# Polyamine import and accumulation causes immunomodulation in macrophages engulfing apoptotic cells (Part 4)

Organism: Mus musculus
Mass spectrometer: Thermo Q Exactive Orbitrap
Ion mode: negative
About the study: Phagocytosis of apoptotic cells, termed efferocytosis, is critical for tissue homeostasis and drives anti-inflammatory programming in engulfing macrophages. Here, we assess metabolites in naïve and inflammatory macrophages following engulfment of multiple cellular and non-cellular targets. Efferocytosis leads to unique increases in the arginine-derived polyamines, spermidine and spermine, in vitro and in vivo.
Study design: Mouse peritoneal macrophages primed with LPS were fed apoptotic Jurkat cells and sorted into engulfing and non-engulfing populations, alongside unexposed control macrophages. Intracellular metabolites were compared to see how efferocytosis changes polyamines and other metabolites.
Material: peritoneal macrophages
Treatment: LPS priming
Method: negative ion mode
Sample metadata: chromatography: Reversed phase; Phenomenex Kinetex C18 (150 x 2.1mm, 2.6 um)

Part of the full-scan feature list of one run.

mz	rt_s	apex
766.970	48	2.9e4
780.989	48	2.8e4
834.956	48	2.8e4
664.992	48	2.6e4
856.966	48	2.5e4
495.972	48	2.2e4
866.985	48	2.2e4
305.041	48	2.1e4
457.974	48	2.0e4
577.976	48	1.9e4
972.950	48	1.8e4
765.983	48	1.8e4
554.989	48	1.8e4
117.002	48	1.7e4
889.981	48	1.7e4
132.922	48	1.7e4
718.957	49	3.4e4
691.976	49	3.0e4
814.980	49	2.8e4
739.987	49	2.4e4
731.011	49	2.8e4
732.977	50	3.2e4
716.041	50	2.3e4
634.993	50	1.1e5
606.007	50	6.4e4
112.980	50	4.0e4
770.964	50	3.3e4
933.015	50	2.5e4
918.997	50	2.5e4
820.938	50	2.5e4
730.945	50	2.3e4
223.031	50	2.1e4
770.013	50	2.1e4
359.998	50	1.5e5
658.977	50	9.2e4
764.939	50	5.4e4
836.997	50	3.9e4
784.983	50	3.8e4
553.993	50	2.7e4
868.946	50	2.0e4
689.011	50	1.9e4
318.979	50	1.7e4
208.993	50	1.6e4
140.034	50	1.6e4
456.972	51	1.4e5
485.003	51	1.4e5
576.972	51	1.2e5
620.978	51	1.1e5
126.996	51	9.9e4
113.992	51	9.3e4
702.981	51	7.5e4
716.996	51	6.6e4
688.964	51	5.7e4
846.943	51	5.1e4
130.086	51	5.0e4
740.980	51	4.5e4
852.968	51	2.8e4
704.939	51	2.7e4
127.009	51	2.2e4
641.933	51	2.1e4
958.935	51	2.1e4
67.986	51	1.8e4
755.997	51	1.7e4
266.963	51	1.7e4
322.995	51	1.7e4
538.975	51	1.5e5
524.959	51	9.8e4
606.963	51	6.7e4
750.923	51	3.4e4
794.929	51	2.8e4
99.976	51	2.7e4
822.980	51	2.6e4
756.946	51	2.4e4
726.964	51	2.0e4
629.944	51	1.9e4
622.936	51	1.8e4
568.009	51	1.5e4
510.979	52	2.3e4
554.948	52	2.2e4
76.002	52	1.9e4
914.927	52	1.9e4
250.000	52	1.8e4
292.966	52	1.2e5
442.956	52	8.4e4
510.944	52	4.6e4
630.922	52	3.7e4
712.925	52	3.1e4
780.912	52	2.9e4
586.954	52	2.5e4
572.938	52	2.5e4
862.917	52	2.2e4
660.933	52	2.0e4
566.941	52	1.8e4
360.953	52	8.4e4
682.936	52	6.9e4
562.957	52	5.7e4
278.950	52	5.1e4
668.921	52	4.5e4
592.947	52	4.5e4
644.961	52	3.9e4
428.940	52	3.9e4
548.920	52	3.3e4
548.941	52	3.2e4
630.945	52	3.1e4
832.926	52	2.9e4
616.907	52	2.6e4
578.931	52	2.0e4
142.011	52	1.9e4
788.900	52	1.7e4
169.011	52	1.5e4
496.964	52	1.5e4
480.954	53	7.9e4
600.934	53	6.4e4
466.974	53	6.2e4
126.984	53	3.0e4
466.917	53	2.8e4
684.893	53	2.6e4
736.908	53	2.5e4
602.892	53	2.4e4
698.909	53	2.2e4
496.928	53	2.0e4
450.943	53	8.3e4
112.980	53	5.7e4
480.933	53	3.1e4
722.893	53	2.3e4
249.963	53	1.9e4
640.925	53	1.7e4
692.881	53	1.7e4
482.948	53	1.7e4
384.971	53	1.0e5
398.950	53	8.9e4
126.996	53	7.2e4
518.930	53	7.1e4
466.938	53	4.2e4
586.918	53	4.2e4
346.937	53	3.7e4
654.905	53	3.2e4
400.945	53	3.1e4
490.935	53	2.6e4
558.922	53	2.4e4
534.904	53	2.4e4
670.878	53	1.7e4
368.940	54	1.4e5
452.959	54	4.6e4
572.903	54	4.3e4
544.907	54	3.2e4
422.948	54	2.6e4
610.879	54	2.5e4
354.961	54	2.3e4
414.925	54	2.1e4
678.867	54	1.9e4
588.876	54	1.8e4
534.925	54	1.7e4
626.910	54	1.7e4
656.863	54	1.4e4
286.973	54	1.2e4
436.927	54	1.0e5
504.915	54	6.3e4
520.889	54	2.5e4
640.890	54	2.5e4
452.922	54	2.3e4
262.954	54	1.7e4
598.879	54	1.5e4
560.881	54	1.5e4
370.956	55	9.3e4
384.935	55	4.8e4
318.942	55	3.8e4
452.902	55	3.3e4
424.928	55	3.3e4
558.886	55	3.2e4
398.930	55	3.0e4
384.914	55	3.0e4
530.892	55	2.9e4
612.895	55	2.0e4
200.954	55	1.5e4
492.894	55	1.4e4
454.917	55	1.3e4
404.916	55	1.3e4
360.927	55	1.2e4
143.990	55	1.1e4
316.947	55	1.3e5
128.958	55	1.1e5
422.912	55	1.0e5
356.940	55	1.0e5
128.979	55	8.8e4
490.899	55	6.8e4
112.980	55	5.9e4
112.981	55	5.8e4
340.945	55	4.9e4
476.920	55	4.7e4
112.988	55	4.6e4
272.958	55	4.5e4
462.904	55	4.3e4
408.933	55	4.2e4
438.943	55	4.1e4
438.886	55	4.0e4
370.898	55	4.0e4
316.927	55	3.4e4
236.939	55	3.4e4
596.864	55	3.1e4
